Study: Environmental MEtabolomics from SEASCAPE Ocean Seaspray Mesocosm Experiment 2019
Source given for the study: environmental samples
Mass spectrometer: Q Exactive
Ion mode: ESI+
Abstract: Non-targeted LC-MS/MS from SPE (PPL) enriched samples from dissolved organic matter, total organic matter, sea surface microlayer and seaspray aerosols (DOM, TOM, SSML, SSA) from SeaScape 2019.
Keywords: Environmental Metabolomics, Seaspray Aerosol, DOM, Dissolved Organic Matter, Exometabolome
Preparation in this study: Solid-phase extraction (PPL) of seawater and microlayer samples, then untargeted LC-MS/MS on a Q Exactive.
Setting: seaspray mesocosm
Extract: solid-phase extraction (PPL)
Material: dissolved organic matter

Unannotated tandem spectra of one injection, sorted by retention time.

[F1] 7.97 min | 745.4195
• 745.419 = 100.0%
• 122.071 = 0.6%

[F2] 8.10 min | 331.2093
• 331.209 = 100.0%
• 114.091 = 0.6%

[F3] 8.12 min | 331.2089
• 331.242 = 4.4%
• 331.209 = 100.0%
• 331.175 = 5.4%
• 330.243 = 10.5%
• 330.200 = 1.6%

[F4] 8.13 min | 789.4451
• 789.445 = 100.0%
• 122.071 = 1.6%

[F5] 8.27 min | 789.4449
• 789.446 = 100.0%

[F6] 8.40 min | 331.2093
• 331.210 = 100.0%
• 229.183 = 0.7%

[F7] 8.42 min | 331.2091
• 331.210 = 100.0%
• 229.183 = 1.0%

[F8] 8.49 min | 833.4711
• 833.471 = 100.0%

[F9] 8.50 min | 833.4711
• 833.471 = 100.0%
• 122.071 = 0.8%

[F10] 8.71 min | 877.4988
• 877.497 = 100.0%
• 275.299 = 1.3%

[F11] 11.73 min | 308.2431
• 126.037 = 100.0%

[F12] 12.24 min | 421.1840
• 421.186 = 100.0%
• 305.100 = 30.8%
• 261.113 = 6.0%
• 255.085 = 2.9%
• 247.096 = 2.0%
• 217.086 = 15.3%
• 207.065 = 6.3%
• 193.050 = 40.2%
• 189.055 = 4.3%
• 175.111 = 2.2%
• 149.023 = 26.6%
• 145.064 = 2.0%
• 143.033 = 2.5%
• 109.064 = 2.0%
• 69.069 = 3.0%

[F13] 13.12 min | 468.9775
• 468.978 = 100.0%
• 342.073 = 2.4%
• 341.066 = 1.8%
• 327.050 = 2.4%
• 326.951 = 5.5%
• 325.069 = 1.5%
• 324.062 = 3.1%
• 300.972 = 4.4%
• 233.045 = 1.3%
• 209.044 = 1.7%
• 208.037 = 1.3%
• 187.023 = 1.5%
• 186.016 = 10.6%
• 176.079 = 2.1%
• 175.075 = 19.1%
• 174.068 = 63.8%
• 170.016 = 1.9%
• 169.013 = 27.7%

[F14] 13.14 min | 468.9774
• 468.978 = 100.0%
• 342.073 = 2.2%
• 341.066 = 2.0%
• 327.049 = 2.0%
• 326.951 = 5.6%
• 325.069 = 1.6%
• 324.063 = 2.8%
• 300.972 = 4.5%
• 233.044 = 1.7%
• 209.044 = 1.9%
• 208.037 = 1.6%
• 187.023 = 1.8%
• 186.016 = 11.9%
• 176.078 = 2.0%
• 175.075 = 21.3%
• 174.067 = 67.9%
• 170.017 = 2.1%
• 169.013 = 32.1%

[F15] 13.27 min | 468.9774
• 468.978 = 100.0%
• 342.073 = 2.4%
• 341.066 = 2.0%
• 327.050 = 2.3%
• 326.951 = 5.3%
• 325.069 = 1.8%
• 324.063 = 3.1%
• 300.972 = 4.3%
• 233.045 = 1.3%
• 209.044 = 1.4%
• 208.037 = 1.6%
• 187.023 = 1.7%
• 186.016 = 11.0%
• 176.079 = 1.9%
• 175.075 = 18.7%
• 174.068 = 62.8%
• 170.017 = 1.8%
• 169.013 = 28.1%

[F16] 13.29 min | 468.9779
• 468.978 = 100.0%
• 342.074 = 2.2%
• 341.066 = 1.9%
• 327.051 = 2.4%
• 326.951 = 4.7%
• 325.072 = 1.4%
• 324.064 = 3.0%
• 301.976 = 1.5%
• 300.971 = 4.5%
• 296.068 = 1.2%
• 233.044 = 1.2%
• 209.044 = 1.8%
• 208.036 = 1.2%
• 186.016 = 9.1%
• 175.075 = 15.1%
• 174.067 = 50.4%
• 169.013 = 23.4%

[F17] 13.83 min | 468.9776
• 468.978 = 100.0%
• 342.071 = 2.4%
• 341.065 = 2.0%
• 327.047 = 2.4%
• 326.951 = 5.1%
• 324.064 = 2.7%
• 300.972 = 4.2%
• 233.045 = 1.3%
• 209.044 = 1.2%
• 208.036 = 1.1%
• 197.132 = 1.0%
• 193.050 = 1.1%
• 187.023 = 1.0%
• 186.016 = 8.6%
• 175.075 = 13.7%
• 174.067 = 42.4%
• 169.013 = 20.5%
• 161.096 = 1.1%
• 149.023 = 1.8%
• 146.072 = 1.2%
• 109.101 = 1.0%
• 95.085 = 1.1%

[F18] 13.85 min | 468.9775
• 468.977 = 100.0%
• 342.073 = 2.0%
• 341.065 = 1.9%
• 327.049 = 2.7%
• 326.950 = 5.3%
• 325.071 = 1.1%
• 324.062 = 3.1%
• 300.971 = 4.0%
• 296.068 = 1.7%
• 233.046 = 1.2%
• 208.037 = 1.3%
• 193.049 = 1.1%
• 187.023 = 1.2%
• 186.015 = 8.8%
• 175.075 = 14.7%
• 174.067 = 49.0%
• 169.013 = 24.9%
• 149.024 = 2.1%

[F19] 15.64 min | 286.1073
• 268.097 = 100.0%

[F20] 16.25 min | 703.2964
• 413.135 = 7.5%
• 353.113 = 7.8%
• 340.102 = 2.0%
• 339.098 = 14.8%
• 313.117 = 2.2%
• 299.139 = 13.7%
• 285.123 = 25.5%
• 284.116 = 14.5%
• 267.113 = 100.0%
• 255.110 = 3.1%
• 254.105 = 24.0%
• 241.133 = 9.6%
• 239.116 = 3.8%
• 220.059 = 4.5%
• 212.108 = 6.4%
• 206.043 = 3.3%
• 193.047 = 2.3%
• 149.022 = 3.4%

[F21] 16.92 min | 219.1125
• 219.114 = 100.0%
• 205.110 = 6.7%
• 204.090 = 10.9%
• 202.110 = 31.6%
• 187.087 = 68.4%
• 183.092 = 7.4%
• 173.120 = 18.2%
• 172.112 = 51.6%
• 171.104 = 75.6%
• 170.096 = 9.7%
• 161.071 = 10.4%
• 158.097 = 81.1%
• 157.089 = 21.5%
• 156.081 = 5.9%
• 146.097 = 8.9%
• 144.080 = 7.0%
• 144.068 = 27.8%
• 143.061 = 16.4%
• 136.076 = 10.6%
• 131.073 = 15.5%
• 130.065 = 14.0%
• 116.049 = 8.3%

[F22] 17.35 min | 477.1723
• 477.173 = 85.2%
• 418.241 = 4.5%
• 417.238 = 9.1%
• 333.094 = 100.0%
• 219.103 = 2.2%
• 184.073 = 5.0%
• 181.026 = 3.2%
• 171.063 = 2.1%
• 167.069 = 4.4%
• 163.015 = 23.5%
• 149.095 = 3.0%
• 149.023 = 3.7%
• 145.086 = 3.5%
• 135.117 = 3.4%
• 135.081 = 2.2%
• 133.101 = 2.2%
• 124.999 = 11.3%
• 123.117 = 3.4%
• 95.085 = 4.0%
• 86.096 = 30.1%
• 81.070 = 3.8%
• 73.065 = 4.0%

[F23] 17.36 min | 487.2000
• 445.272 = 3.0%
• 444.264 = 8.0%
• 401.124 = 6.8%
• 383.112 = 10.6%
• 321.170 = 6.7%
• 253.107 = 21.2%
• 235.096 = 27.2%
• 217.086 = 18.0%
• 167.034 = 7.2%
• 149.023 = 100.0%
• 69.070 = 11.0%

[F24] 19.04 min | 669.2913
• 669.290 = 59.0%
• 654.275 = 5.2%
• 611.284 = 2.0%
• 610.274 = 42.1%
• 609.270 = 100.0%
• 607.295 = 4.1%
• 596.255 = 2.3%
• 595.254 = 10.2%
• 594.246 = 4.1%
• 582.278 = 9.4%
• 581.275 = 21.7%
• 567.256 = 2.9%
• 566.250 = 3.3%
• 553.280 = 2.5%
• 536.234 = 2.3%
• 535.236 = 5.0%
• 523.233 = 7.4%
• 507.240 = 2.4%

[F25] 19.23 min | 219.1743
• 219.174 = 100.0%
• 203.143 = 11.2%

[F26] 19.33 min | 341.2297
• 341.228 = 100.0%
• 281.188 = 0.8%
• 281.153 = 0.6%
• 267.171 = 0.8%
• 201.128 = 0.5%
• 199.147 = 0.6%
• 197.130 = 0.5%
• 193.048 = 0.6%
• 171.116 = 0.5%
• 145.100 = 0.8%
• 133.100 = 0.6%

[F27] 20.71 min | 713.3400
• 713.344 = 100.0%
• 640.828 = 3.3%
• 640.309 = 8.4%
• 639.304 = 7.8%
• 556.237 = 3.0%
• 504.343 = 2.8%
• 376.690 = 2.9%
• 279.981 = 2.8%
• 268.215 = 2.7%
• 262.923 = 2.6%
• 134.053 = 2.5%
• 91.891 = 2.8%
• 68.979 = 2.4%

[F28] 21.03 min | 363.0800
• 363.078 = 100.0%
• 359.996 = 0.7%
• 352.204 = 0.6%
• 348.225 = 1.5%
• 348.054 = 4.6%
• 314.902 = 0.6%
• 309.698 = 0.6%
• 303.169 = 0.6%
• 264.151 = 1.2%
• 236.155 = 1.0%
• 235.112 = 1.0%
• 221.132 = 1.1%
• 187.148 = 0.6%
• 173.205 = 0.6%
• 120.839 = 0.6%

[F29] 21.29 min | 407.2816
• 392.258 = 100.0%
• 389.281 = 4.4%
• 371.234 = 4.3%
• 360.232 = 4.0%
• 337.668 = 3.5%
• 305.845 = 2.6%
• 279.171 = 2.6%
• 267.173 = 2.7%
• 265.155 = 4.9%
• 221.093 = 2.4%
• 191.960 = 2.4%
• 190.232 = 2.3%
• 186.065 = 2.4%
• 173.095 = 2.8%
• 161.131 = 2.3%
• 135.116 = 2.8%
• 135.080 = 2.4%
• 123.116 = 2.7%
• 121.100 = 3.9%
• 119.085 = 3.7%
• 107.085 = 4.4%
• 95.085 = 2.9%

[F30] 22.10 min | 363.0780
• 363.077 = 100.0%
• 348.052 = 3.6%
• 345.065 = 2.4%
• 287.156 = 1.1%
• 230.887 = 1.2%
• 200.176 = 1.3%
• 188.144 = 1.4%
• 142.120 = 1.2%
• 140.851 = 1.4%
• 137.902 = 1.1%
• 124.952 = 1.3%
• 83.006 = 1.1%
• 83.001 = 1.1%
• 63.945 = 1.1%

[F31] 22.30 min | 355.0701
• 303.022 = 31.6%
• 286.990 = 14.5%
• 285.749 = 3.5%
• 285.010 = 63.5%
• 268.979 = 23.1%
• 249.765 = 3.6%
• 230.921 = 4.0%
• 225.964 = 3.4%
• 221.232 = 3.8%
• 182.171 = 3.6%
• 135.162 = 3.9%
• 130.842 = 3.6%
• 114.073 = 12.4%
• 92.871 = 3.0%
• 91.057 = 100.0%
• 91.012 = 3.4%
• 89.040 = 3.5%
• 88.109 = 4.2%
• 79.911 = 3.3%
• 73.046 = 7.2%
• 56.946 = 3.4%

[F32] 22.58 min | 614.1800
• 422.989 = 13.3%
• 420.989 = 20.1%
• 359.063 = 15.4%
• 357.070 = 27.6%
• 346.973 = 15.5%
• 305.017 = 21.3%
• 303.018 = 15.0%
• 302.058 = 20.7%
• 301.059 = 58.9%
• 300.063 = 15.7%
• 299.059 = 21.7%
• 287.008 = 40.5%
• 286.011 = 13.3%
• 285.008 = 17.5%
• 270.975 = 16.1%
• 241.091 = 39.3%
• 240.094 = 21.9%
• 239.094 = 44.0%
• 169.052 = 26.0%
• 167.056 = 40.1%
• 93.054 = 16.3%
• 91.057 = 100.0%

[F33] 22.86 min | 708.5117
• 551.330 = 22.7%
• 495.265 = 100.0%
• 439.202 = 33.0%
• 341.284 = 5.0%
• 316.747 = 5.1%
• 285.229 = 5.3%
• 279.905 = 4.7%
• 220.960 = 4.2%
• 211.049 = 5.0%
• 194.817 = 4.9%
• 155.087 = 4.5%
• 135.840 = 4.4%
• 73.066 = 4.6%
• 65.886 = 4.2%
• 61.039 = 4.3%
• 56.985 = 4.2%
• 54.933 = 4.2%

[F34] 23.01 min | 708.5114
• 673.066 = 2.5%
• 641.454 = 2.6%
• 607.398 = 4.8%
• 584.059 = 3.1%
• 551.328 = 23.9%
• 495.266 = 100.0%
• 481.385 = 2.9%
• 455.223 = 4.7%
• 440.415 = 3.1%
• 439.204 = 38.7%
• 383.139 = 9.5%
• 362.663 = 2.6%
• 328.080 = 7.3%
• 236.147 = 4.2%
• 106.877 = 2.9%
• 90.018 = 2.9%
• 88.941 = 2.3%
• 62.988 = 2.5%

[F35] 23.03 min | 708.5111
• 551.329 = 20.5%
• 495.266 = 100.0%
• 439.203 = 35.2%
• 383.140 = 7.5%
• 328.080 = 3.0%

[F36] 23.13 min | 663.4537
• 618.726 = 2.2%
• 551.329 = 5.5%
• 495.266 = 100.0%
• 491.656 = 2.1%
• 439.203 = 79.9%
• 383.141 = 25.1%
• 327.077 = 5.9%
• 166.859 = 2.2%
• 147.117 = 2.1%

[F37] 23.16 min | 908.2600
• 361.027 = 55.1%
• 360.028 = 40.6%
• 359.028 = 81.2%
• 357.066 = 14.2%
• 355.069 = 21.2%
• 346.973 = 14.6%
• 344.976 = 16.0%
• 303.021 = 21.5%
• 301.058 = 23.2%
• 300.062 = 36.6%
• 299.062 = 100.0%
• 285.008 = 31.7%
• 268.977 = 18.7%
• 240.096 = 19.6%
• 239.095 = 72.5%
• 227.022 = 16.7%
• 226.044 = 14.9%
• 225.043 = 60.8%
• 221.084 = 21.9%
• 167.055 = 91.5%
• 149.045 = 30.0%
• 91.057 = 69.3%

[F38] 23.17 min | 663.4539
• 597.720 = 2.8%
• 551.331 = 4.0%
• 502.038 = 2.8%
• 495.332 = 3.5%
• 495.265 = 100.0%
• 439.204 = 69.8%
• 383.140 = 26.4%
• 366.903 = 2.6%
• 327.077 = 3.1%
• 112.921 = 2.5%
• 72.919 = 2.8%
• 70.931 = 2.7%

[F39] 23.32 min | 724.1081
• 485.025 = 9.3%
• 467.013 = 24.5%
• 418.999 = 7.8%
• 392.996 = 26.6%
• 344.976 = 10.5%
• 299.061 = 86.6%
• 285.009 = 8.4%
• 283.029 = 8.3%
• 281.049 = 7.2%
• 277.021 = 100.0%
• 260.993 = 5.2%
• 259.011 = 85.7%
• 242.977 = 11.1%
• 241.001 = 40.5%
• 227.022 = 20.4%
• 225.043 = 88.9%
• 223.064 = 57.7%
• 223.035 = 24.0%
• 186.971 = 15.6%
• 167.055 = 10.4%
• 149.015 = 8.2%
• 91.057 = 13.9%

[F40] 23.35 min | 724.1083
• 485.022 = 7.6%
• 467.016 = 24.8%
• 418.989 = 8.2%
• 412.983 = 7.6%
• 392.995 = 25.3%
• 344.974 = 15.5%
• 299.062 = 93.9%
• 285.009 = 10.0%
• 282.025 = 9.8%
• 278.998 = 7.5%
• 277.022 = 100.0%
• 268.975 = 6.4%
• 259.011 = 94.3%
• 241.044 = 7.1%
• 241.000 = 42.7%
• 227.022 = 19.6%
• 225.043 = 75.9%
• 223.063 = 53.6%
• 223.034 = 23.1%
• 186.971 = 20.8%
• 149.014 = 6.5%
• 91.057 = 13.5%

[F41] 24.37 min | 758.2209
• 523.902 = 7.0%
• 498.524 = 5.7%
• 479.012 = 5.8%
• 418.657 = 7.1%
• 359.028 = 58.5%
• 355.071 = 6.2%
• 344.977 = 24.7%
• 342.999 = 7.9%
• 303.020 = 9.2%
• 299.062 = 100.0%
• 285.009 = 11.6%
• 281.051 = 14.4%
• 239.094 = 36.2%
• 225.043 = 28.8%
• 221.084 = 8.6%
• 208.029 = 5.5%
• 167.055 = 51.9%
• 149.045 = 15.0%
• 135.037 = 5.8%
• 132.993 = 5.7%
• 91.057 = 35.5%
• 68.881 = 5.1%

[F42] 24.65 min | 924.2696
• 438.856 = 7.1%
• 373.079 = 12.1%
• 359.028 = 100.0%
• 355.071 = 56.7%
• 344.977 = 15.2%
• 342.999 = 13.9%
• 324.984 = 7.9%
• 303.021 = 28.5%
• 299.061 = 96.1%
• 286.988 = 14.7%
• 285.010 = 75.9%
• 283.030 = 12.7%
• 281.051 = 11.0%
• 268.978 = 31.4%
• 227.022 = 15.2%
• 225.043 = 32.2%
• 223.062 = 15.6%
• 167.055 = 29.2%
• 149.044 = 13.9%
• 136.049 = 7.3%
• 91.057 = 39.7%
• 73.047 = 10.0%

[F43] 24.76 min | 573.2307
• 573.231 = 100.0%
• 345.022 = 7.5%
• 288.996 = 2.8%
• 271.989 = 2.3%
• 270.986 = 36.7%
• 228.975 = 1.5%
• 210.965 = 0.8%
• 198.965 = 4.8%

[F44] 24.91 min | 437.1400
• 432.135 = 62.0%
• 414.124 = 30.2%
• 409.120 = 15.0%
• 334.167 = 62.5%
• 311.152 = 14.6%
• 274.122 = 24.5%
• 273.114 = 16.2%
• 249.078 = 20.4%
• 247.099 = 23.5%
• 246.091 = 85.9%
• 245.085 = 13.0%
• 233.083 = 100.0%
• 232.076 = 54.2%
• 231.069 = 19.4%
• 219.067 = 26.1%
• 217.052 = 13.6%
• 208.039 = 15.9%
• 207.031 = 42.3%
• 205.052 = 26.4%
• 205.016 = 13.1%
• 191.036 = 53.5%
• 189.021 = 13.0%

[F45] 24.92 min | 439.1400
• 439.135 = 12.9%
• 434.130 = 64.5%
• 416.119 = 23.6%
• 411.114 = 17.9%
• 336.163 = 44.6%
• 313.147 = 12.1%
• 276.118 = 17.8%
• 251.072 = 18.7%
• 249.095 = 17.6%
• 248.086 = 75.7%
• 247.079 = 12.6%
• 235.079 = 100.0%
• 234.070 = 62.8%
• 233.065 = 18.9%
• 221.063 = 30.9%
• 220.055 = 16.1%
• 219.048 = 14.6%
• 210.034 = 19.1%
• 209.026 = 41.8%
• 207.046 = 19.9%
• 193.032 = 52.6%
• 118.967 = 13.4%

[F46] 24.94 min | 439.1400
• 434.132 = 92.7%
• 416.119 = 26.7%
• 411.114 = 20.6%
• 336.163 = 57.2%
• 313.018 = 19.3%
• 276.119 = 33.7%
• 275.109 = 23.6%
• 248.086 = 74.8%
• 247.077 = 16.5%
• 235.079 = 100.0%
• 234.071 = 91.4%
• 233.081 = 18.1%
• 233.061 = 29.6%
• 221.063 = 48.7%
• 220.055 = 23.9%
• 219.046 = 21.4%
• 209.027 = 37.0%
• 207.047 = 17.1%
• 207.010 = 17.9%
• 195.010 = 19.0%
• 193.032 = 52.7%
• 118.966 = 17.1%

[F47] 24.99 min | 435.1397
• 435.136 = 4.1%
• 430.133 = 21.6%
• 425.128 = 3.0%
• 412.123 = 29.9%
• 407.118 = 100.0%
• 405.102 = 3.1%
• 394.115 = 6.4%
• 392.096 = 2.1%
• 389.107 = 28.2%
• 387.091 = 7.8%
• 379.084 = 4.5%
• 371.098 = 3.6%
• 369.081 = 31.0%
• 367.064 = 10.7%
• 365.071 = 4.8%
• 351.074 = 7.2%
• 321.007 = 2.2%
• 269.098 = 7.0%
• 267.082 = 3.8%
• 178.977 = 3.2%
• 143.951 = 2.0%
• 91.054 = 4.4%
